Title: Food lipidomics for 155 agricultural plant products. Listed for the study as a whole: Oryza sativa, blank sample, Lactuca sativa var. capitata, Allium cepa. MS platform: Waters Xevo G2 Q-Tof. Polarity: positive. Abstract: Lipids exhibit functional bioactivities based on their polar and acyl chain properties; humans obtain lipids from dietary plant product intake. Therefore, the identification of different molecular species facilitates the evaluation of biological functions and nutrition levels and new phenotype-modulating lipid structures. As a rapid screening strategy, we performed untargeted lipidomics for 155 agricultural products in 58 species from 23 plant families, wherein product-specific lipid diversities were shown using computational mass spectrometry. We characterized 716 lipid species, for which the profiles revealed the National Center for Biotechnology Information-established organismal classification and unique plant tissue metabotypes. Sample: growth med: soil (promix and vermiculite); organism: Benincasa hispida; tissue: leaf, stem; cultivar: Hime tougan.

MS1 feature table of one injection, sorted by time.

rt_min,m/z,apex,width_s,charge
10.70,714.510,4.4e2,3,-
10.70,907.522,3.5e2,4,-
10.70,967.874,6.8e2,2,-
10.70,118.087,5.4e2,1,-
10.71,917.840,6.5e2,4,-
10.72,953.903,1.8e3,4,-
10.72,940.902,1.0e3,5,-
10.72,688.492,7.1e2,7,-
10.72,1008.937,3.6e2,2,-
10.72,942.929,3.4e2,2,-
10.72,917.819,9.3e2,4,-
10.72,896.556,4.9e2,2,-
10.72,756.554,3.5e2,3,-
10.72,937.898,3.2e2,4,-
10.72,983.924,3.1e2,4,-
10.72,536.440,9.7e2,6,-
10.72,956.919,8.5e2,5,-
10.72,128.111,7.2e2,2,-
10.72,758.572,4.9e2,2,-
10.72,957.954,4.6e2,2,-
10.72,936.877,3.1e2,3,-
10.73,915.886,1.0e3,4,1
10.73,695.458,4.7e2,2,-
10.73,137.110,4.1e2,2,-
10.74,872.576,6.9e2,4,-
10.74,982.898,4.2e2,3,-
10.74,758.564,4.1e2,4,1
10.75,188.954,9.4e2,3,-
10.75,893.557,8.2e2,4,1
10.75,712.491,6.1e2,2,-
10.75,114.093,5.6e2,3,-
10.75,427.376,5.3e2,5,-
10.75,716.511,3.3e2,1,-
10.75,693.447,3.2e2,7,-
10.75,871.575,1.3e3,9,-
10.75,392.276,4.3e2,2,-
10.75,940.879,3.9e2,3,-
10.75,125.106,5.1e2,4,-
10.75,171.147,4.8e2,3,-
10.75,392.300,4.6e2,8,-
